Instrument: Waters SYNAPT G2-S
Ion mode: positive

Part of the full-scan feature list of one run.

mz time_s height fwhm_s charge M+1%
269.096 795 1.1e5 4 1 15
550.639 795 4.3e3 23 - -
241.064 795 3.2e3 4 1 14
184.027 795 1.2e3 4 - -
213.031 795 1.0e3 4 - -
225.032 796 6.2e2 4 - -
442.306 797 8.3e2 17 - -
686.557 797 7.1e2 4 - -
197.036 797 7.0e2 4 - -
884.698 797 3.9e3 13 - -
111.084 797 2.0e3 109 - -
664.533 797 1.3e3 7 2 86
621.404 797 7.7e2 9 1 48
489.216 797 9.1e2 12 - -
656.546 797 6.6e2 5 - -
886.704 799 7.2e2 11 1 41
167.122 800 7.2e2 26 - -
904.763 801 6.8e2 26 - -
885.702 801 1.9e3 13 - -
730.588 802 1.3e3 10 1 42
612.518 802 7.1e2 7 - -
311.254 805 3.1e3 11 1 18
917.425 805 1.5e3 5 1 40
355.284 805 1.1e3 11 - -
371.258 805 7.7e2 7 - -
896.496 806 1.3e3 5 1 58
901.449 806 1.2e3 5 1 51
664.554 806 6.2e2 25 - -
297.215 808 6.2e2 20 - -
279.090 808 1.4e4 251 - -
668.637 808 1.7e3 12 1 53
663.471 808 1.3e3 17 - -
568.489 808 1.3e3 6 1 35
179.122 808 8.2e2 33 - -
524.460 810 1.1e3 10 1 36
153.106 811 2.5e3 95 - -
480.432 811 7.5e2 9 - -
463.405 812 1.1e3 8 - -
181.102 812 8.4e2 46 - -
658.524 812 6.3e2 5 - -
535.262 813 6.2e2 23 - -
705.521 813 6.6e2 8 - -
337.235 814 6.4e2 8 - -
696.667 814 6.3e2 17 - -
419.376 814 2.4e3 8 1 29
149.075 814 2.2e3 80 - -
256.259 814 1.4e3 6 - -
138.095 814 1.2e3 75 - -
429.244 814 7.3e2 7 - -
614.495 814 7.3e2 5 - -
124.079 816 2.8e3 99 - -
165.106 816 1.3e3 72 - -
133.056 816 7.9e2 38 - -
413.304 816 7.5e2 7 - -
639.627 817 7.5e2 14 - -
375.348 817 6.6e2 9 - -
397.331 818 1.1e3 6 1 29
362.303 818 7.1e2 3 - -
340.321 818 2.5e3 5 1 22
526.441 818 6.7e2 4 - -
594.508 818 6.3e2 7 - -
638.624 820 1.7e3 16 - -
139.091 820 7.0e2 5 - -
885.745 820 6.2e2 5 - -
664.483 822 7.2e2 6 - -
684.583 822 6.8e2 9 - -
270.276 823 2.9e4 5 1 16
840.669 823 6.5e3 12 1 49
136.079 823 1.5e3 71 - -
550.477 823 8.7e2 5 1 26
140.111 823 6.9e2 25 - -
656.544 823 6.2e2 15 - -
204.118 823 7.5e2 64 - -
947.765 823 6.9e2 36 - -
282.276 824 2.2e3 5 1 23
441.302 824 2.5e3 65 - -
489.423 824 1.0e3 8 1 34
661.481 825 8.6e2 29 - -
457.277 826 1.4e3 17 - -
445.394 826 3.3e3 6 1 25
788.633 826 1.3e3 7 - -
467.378 826 1.0e3 7 - -
506.451 826 8.7e2 9 - -
423.349 827 1.1e3 8 1 30
401.364 827 8.0e2 4 - -
137.075 829 1.0e3 33 - -
656.529 829 6.1e2 13 - -
161.075 830 1.0e3 69 - -
661.485 830 8.6e2 12 - -
789.634 830 7.4e2 12 - -
110.063 831 2.7e3 96 - -
666.658 831 9.9e2 16 1 59
144.975 831 7.5e2 16 - -
920.737 831 6.7e2 18 - -
736.579 833 1.7e3 38 - -
194.134 833 7.4e2 24 - -
677.457 834 1.2e3 14 - -
134.063 835 1.1e3 75 - -
149.016 835 1.4e3 10 - -
575.114 835 7.4e2 6 1 44
414.273 835 1.5e3 7 - -
192.118 835 1.2e3 54 - -
126.095 835 1.2e3 77 - -
901.721 835 9.8e2 27 - -
178.102 835 9.0e2 61 - -
188.087 835 7.9e2 28 - -
180.118 835 6.8e2 12 - -
112.079 836 1.5e3 88 - -
931.789 837 9.0e2 23 - -
413.269 837 5.7e3 7 - -
429.244 837 3.0e3 9 1 26
175.091 837 1.4e3 85 - -
737.580 838 1.0e3 21 1 41
259.187 838 7.3e2 3 - -
393.300 838 2.1e4 7 1 21
409.274 838 6.5e3 7 1 22
147.058 838 9.2e2 12 - -
371.316 838 8.8e2 3 1 33
129.047 838 1.1e3 9 - -
174.083 838 1.1e3 23 - -
722.569 839 6.4e2 7 - -
494.573 840 7.4e2 7 - -
148.079 843 9.9e2 77 - -
677.455 843 6.1e2 10 - -
163.091 844 1.8e3 84 - -
840.661 844 8.9e2 3 - -
712.539 844 7.5e2 3 - -
111.071 844 6.5e2 53 - -
122.063 844 2.0e3 94 - -
136.079 845 1.4e3 24 - -
202.103 845 7.3e2 38 - -
150.095 845 1.1e3 59 - -
176.087 845 9.8e2 62 - -
796.640 846 9.9e3 13 1 45
931.795 846 8.8e2 4 - -
551.515 846 6.9e2 8 - -
703.474 846 6.4e2 12 - -
947.760 847 6.6e2 4 - -
190.102 848 1.2e3 87 - -
737.583 848 7.1e2 19 - -
949.800 848 6.3e2 17 - -
280.094 848 2.8e3 139 - -
640.603 848 1.8e3 10 1 41
447.409 848 1.1e3 9 1 37
902.728 848 6.8e2 13 - -
885.747 849 6.3e2 9 - -
668.511 850 6.4e2 6 - -
403.381 851 7.3e2 6 - -
846.681 851 1.0e3 12 - -
817.568 851 6.3e2 9 - -
111.071 852 7.6e2 10 - -
903.759 853 1.3e3 16 1 64
281.048 853 6.7e2 24 - -
610.592 855 1.2e3 9 1 40
150.095 855 6.7e2 17 - -
584.486 856 1.0e3 6 1 30
611.596 856 7.5e2 7 - -
540.457 857 1.3e3 5 1 35
694.051 857 7.7e2 22 2 43
885.747 857 7.1e2 5 - -
839.317 858 1.2e3 11 - -
635.503 858 9.4e2 20 2 63
479.401 858 7.0e2 3 - -
761.596 858 6.3e2 27 - -
496.428 859 1.2e3 7 1 30
901.724 860 1.3e3 19 - -
435.373 861 2.0e3 5 1 27
391.344 861 4.8e3 5 1 18
429.300 861 1.3e3 7 1 19
452.400 861 1.1e3 5 1 28
919.733 862 1.6e3 24 - -
413.328 862 1.2e3 6 1 27
347.315 862 1.1e3 3 1 25
369.298 863 2.7e3 4 1 19
385.273 863 1.8e3 6 1 26
325.270 863 1.3e3 6 - -
693.551 863 1.2e3 7 - -
429.302 863 8.9e2 6 1 28
457.277 863 1.5e3 22 1 33
347.316 863 1.5e3 2 1 18
691.506 863 7.4e2 4 1 66
677.494 863 7.2e2 18 1 47
720.541 863 6.7e2 11 1 54
902.726 864 1.2e3 8 - -
920.737 864 1.0e3 9 1 63
635.505 864 7.3e2 18 - -
931.796 864 7.1e2 12 - -
327.099 864 6.8e2 12 - -
947.767 865 1.1e3 22 1 74
505.192 865 1.0e3 14 - -
355.070 865 9.0e2 16 - -
485.310 865 7.8e2 11 - -
705.527 865 9.4e2 7 - -
691.513 865 8.8e2 16 - -
182.184 865 8.5e2 20 - -
719.542 866 1.1e3 9 1 27
694.554 868 7.2e2 11 - -
227.196 868 6.7e2 11 - -
752.612 871 4.5e3 9 1 49
103.948 871 9.9e2 114 - -
